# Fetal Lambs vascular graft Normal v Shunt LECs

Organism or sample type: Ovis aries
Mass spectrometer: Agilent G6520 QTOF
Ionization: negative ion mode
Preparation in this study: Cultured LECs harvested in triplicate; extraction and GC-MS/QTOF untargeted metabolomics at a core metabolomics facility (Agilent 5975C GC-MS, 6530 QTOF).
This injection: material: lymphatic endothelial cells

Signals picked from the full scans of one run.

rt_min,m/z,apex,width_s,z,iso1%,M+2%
12.63,707.389,1.9e3,10,-,-,-
12.63,611.945,1.9e3,10,-,-,-
12.63,463.974,1.8e3,25,-,-,-
12.63,801.976,1.5e3,8,-,-,-
12.63,399.950,1.5e3,10,-,-,-
12.63,994.828,1.5e3,20,-,-,-
12.63,373.029,1.4e3,6,-,-,-
12.63,899.324,1.3e3,9,-,-,-
12.64,1015.740,4.4e3,33,-,-,-
12.64,432.936,3.2e3,11,-,-,-
12.64,168.836,2.8e3,56,-,-,-
12.64,717.859,2.4e3,7,-,-,-
12.64,770.829,2.0e3,13,-,-,-
12.64,856.797,1.7e3,19,-,-,-
12.66,170.833,4.0e3,83,-,-,-
12.66,664.866,2.4e3,26,-,-,-
12.66,737.843,2.3e3,13,-,-,-
12.66,823.821,1.8e3,26,-,-,-
12.66,222.034,1.6e3,14,-,-,-
12.66,876.796,1.3e3,22,-,-,-
12.66,929.779,1.3e3,10,-,-,-
12.68,443.394,3.7e3,30,-,-,-
12.68,622.338,2.8e3,22,-,-,-
12.68,1121.709,1.6e3,14,-,-,-
12.69,655.322,3.4e3,15,-,-,-
12.69,549.358,3.0e3,21,-,-,-
12.69,569.354,2.8e3,22,-,-,-
12.69,402.790,2.0e3,112,-,-,-
12.69,814.268,1.9e3,13,-,-,-
12.69,781.283,1.9e3,10,-,-,-
12.69,382.978,1.5e3,8,-,-,-
12.69,478.982,1.5e3,19,-,-,-
12.69,516.369,1.4e3,14,-,-,-
12.71,602.343,2.7e3,29,1,25,-
12.71,675.319,2.5e3,24,-,-,-
12.71,708.306,2.2e3,16,-,-,-
12.71,327.999,2.2e3,15,-,-,-
12.71,761.288,2.2e3,10,-,-,-
12.71,728.302,2.1e3,19,-,-,-
12.71,518.964,1.6e3,38,-,-,-
12.71,300.979,1.5e3,15,-,-,-
12.71,834.266,1.5e3,11,-,-,-
12.71,887.244,1.3e3,11,-,-,-
12.71,920.231,1.3e3,7,-,-,-
12.71,189.943,1.2e3,12,-,-,-
12.73,160.061,4.1e3,16,-,-,-
12.73,263.021,3.0e3,17,-,-,-
12.73,516.860,1.4e3,6,-,-,-
12.73,508.850,1.3e3,16,-,-,-
12.73,499.932,1.3e3,12,-,-,-
12.73,433.959,1.3e3,8,-,-,-
12.73,406.927,1.2e3,14,-,-,-
12.74,956.974,2.8e3,156,-,-,-
12.74,179.012,1.4e3,9,-,-,-
12.76,968.003,4.1e3,191,-,-,-
12.76,172.830,3.2e3,137,-,-,-
12.76,136.871,1.9e3,188,-,-,-
12.76,564.869,1.9e3,30,-,-,-
12.76,138.869,1.5e3,66,-,-,-
12.76,393.968,1.4e3,13,-,-,-
12.78,468.856,2.6e3,53,-,-,-
12.78,428.849,1.4e3,13,-,-,-
12.78,802.750,1.4e3,6,-,-,-
12.79,588.831,1.7e3,61,-,-,-
12.79,508.843,1.7e3,63,-,-,-
12.81,646.785,2.1e3,62,-,-,-
12.81,171.140,1.7e3,21,-,-,-
12.81,666.278,1.4e3,8,-,-,-
12.81,256.237,1.3e3,23,-,-,-
12.83,866.006,2.8e3,162,-,-,-
12.83,484.884,1.9e3,15,-,-,-
12.83,134.874,1.8e3,32,-,-,-
12.83,353.875,1.4e3,16,-,-,-
12.83,382.988,1.3e3,22,-,-,-
12.83,268.924,1.3e3,17,-,-,-
12.83,560.832,1.2e3,57,-,-,-
12.84,683.439,1.4e3,9,-,-,-
12.86,362.891,4.5e3,58,-,-,-
12.86,296.917,3.9e3,135,-,-,-
12.86,189.946,1.5e3,11,-,-,-
12.86,496.830,1.5e3,55,-,-,-
12.88,402.879,4.1e3,74,-,-,-
12.88,207.001,2.4e3,13,-,-,-
12.88,932.698,1.6e3,19,-,-,-
12.88,478.821,1.5e3,14,-,-,-
12.88,719.260,1.5e3,21,-,-,-
12.88,908.722,1.4e3,15,-,-,-
12.88,613.297,1.4e3,18,-,-,-
12.88,348.384,1.4e3,8,-,-,-
12.89,957.969,4.2e3,285,-,-,-
12.89,354.958,2.8e3,8,-,-,-
12.89,398.796,2.0e3,56,-,-,-
12.89,668.766,1.8e3,59,-,-,-
12.89,1109.635,1.5e3,5,-,-,-
12.89,180.861,1.4e3,43,-,-,-
12.89,605.998,1.3e3,84,-,-,-
12.89,1033.987,1.3e3,109,-,-,-
12.91,218.982,1.9e3,46,-,-,-
12.91,534.814,1.6e3,66,-,-,-
12.91,640.781,1.3e3,77,-,-,-
12.91,580.307,1.3e3,14,2,86,-
12.93,131.082,3.4e3,29,-,-,-
12.93,247.983,1.6e3,80,-,-,-
12.94,482.870,4.1e3,71,-,-,-
12.94,368.886,1.9e3,16,-,-,-
12.94,540.052,1.7e3,12,-,-,-
12.94,496.833,1.5e3,18,-,-,-
12.96,605.993,1.4e3,24,-,-,-
12.98,478.828,1.6e3,11,-,-,-
12.98,574.816,1.3e3,25,-,-,-
12.99,242.958,3.0e3,28,-,-,-
12.99,562.033,1.4e3,14,-,-,-
13.01,235.009,2.4e3,16,-,-,-
13.01,614.803,1.5e3,70,-,-,-
13.01,908.054,1.4e3,105,-,-,-
13.03,397.005,3.2e3,6,-,-,-
13.03,996.009,2.0e3,40,-,-,-
13.04,401.041,1.7e3,26,-,-,-
13.04,203.053,1.3e3,5,-,-,-
13.06,164.979,3.3e3,162,-,-,-
13.06,613.293,1.6e3,7,-,-,-
13.06,260.022,1.4e3,16,-,-,-
13.08,213.086,2.2e3,27,-,-,-
13.08,522.856,2.0e3,5,-,-,-
13.08,329.984,1.7e3,8,-,-,-
13.08,373.050,1.6e3,11,-,-,-
13.08,484.878,1.4e3,6,-,-,-
13.09,375.871,2.4e3,67,-,-,-
13.09,1098.777,2.0e3,30,-,-,-
13.09,322.888,1.7e3,32,-,-,-
13.11,397.012,4.0e3,27,-,-,-
13.11,263.027,2.2e3,15,-,-,-
13.11,1109.630,1.6e3,46,-,-,-
13.11,666.788,1.6e3,60,-,-,-
13.13,348.904,1.5e3,29,-,-,-
13.13,1120.692,1.4e3,21,-,-,-
13.14,608.946,3.4e3,34,-,-,-
13.14,291.054,3.3e3,35,-,-,-
13.14,267.093,3.3e3,31,-,-,-
13.14,769.817,2.4e3,20,-,-,-
13.14,826.729,2.3e3,62,-,-,-
13.14,333.067,1.9e3,27,-,-,-
13.14,373.055,1.7e3,19,-,-,-
13.14,886.846,1.6e3,28,-,-,-
13.14,928.768,1.5e3,28,-,-,-
13.14,474.844,1.4e3,15,-,-,-
13.16,357.026,4.2e3,37,-,-,-
13.16,313.185,2.8e3,19,-,-,-
13.16,696.833,2.4e3,31,-,-,-
13.16,163.048,2.0e3,29,-,-,-
13.16,273.042,1.3e3,21,-,-,-
13.16,926.838,1.2e3,21,-,-,-
13.18,800.741,1.3e3,36,-,-,-
13.19,568.954,4.6e3,37,1,16,-
13.19,235.006,3.0e3,34,-,-,-
13.19,143.107,2.0e3,215,-,-,-
13.19,498.898,2.0e3,32,-,-,-
13.19,961.749,1.9e3,29,-,-,-
13.19,780.884,1.6e3,25,-,-,-
13.19,352.860,1.4e3,59,-,-,-
13.19,602.793,1.3e3,44,-,-,-
13.19,663.853,1.3e3,25,-,-,-
13.21,146.101,4.0e3,29,-,-,-
13.21,300.986,1.9e3,52,-,-,-
13.21,282.252,1.3e3,41,-,-,-
13.23,652.788,4.6e3,58,-,-,-
13.23,203.054,1.6e3,20,-,-,-
13.23,714.908,1.5e3,35,-,-,-
13.23,329.988,1.5e3,17,-,-,-
13.23,439.028,1.2e3,32,-,-,-
13.24,822.800,2.5e3,34,-,-,-
13.24,1056.647,2.0e3,56,-,-,-
13.24,908.745,1.8e3,23,-,-,-
13.24,522.859,1.6e3,23,-,-,-
13.24,981.740,1.5e3,29,-,-,-
13.24,478.822,1.4e3,65,-,-,-
13.24,746.745,1.4e3,33,-,-,-
13.24,201.025,1.3e3,106,-,-,-
13.24,474.840,1.3e3,20,-,-,-
13.24,1138.766,1.2e3,32,-,-,-
13.26,749.823,2.5e3,34,-,-,-
13.26,251.062,1.9e3,25,-,-,-
13.26,392.852,1.3e3,23,-,-,-
13.28,825.726,3.7e3,70,1,50,-
13.28,674.919,2.7e3,34,-,-,-
13.28,855.787,2.2e3,39,-,-,-
13.28,984.689,1.8e3,65,-,-,-
13.28,492.989,1.7e3,18,-,-,-
13.28,1014.715,1.5e3,24,-,-,-
13.28,507.834,1.5e3,36,-,-,-
13.28,666.276,1.3e3,11,-,-,-
13.28,353.943,1.2e3,34,-,-,-
13.29,1142.616,3.1e3,46,-,-,-
13.29,386.860,2.9e3,62,-,-,-
13.29,802.793,2.7e3,25,-,-,-
13.29,560.314,1.6e3,49,-,-,-
13.29,273.039,1.4e3,9,-,-,-
13.29,329.984,1.3e3,25,-,-,-
13.29,1076.652,1.2e3,35,-,-,-
13.31,875.780,2.0e3,37,-,-,-
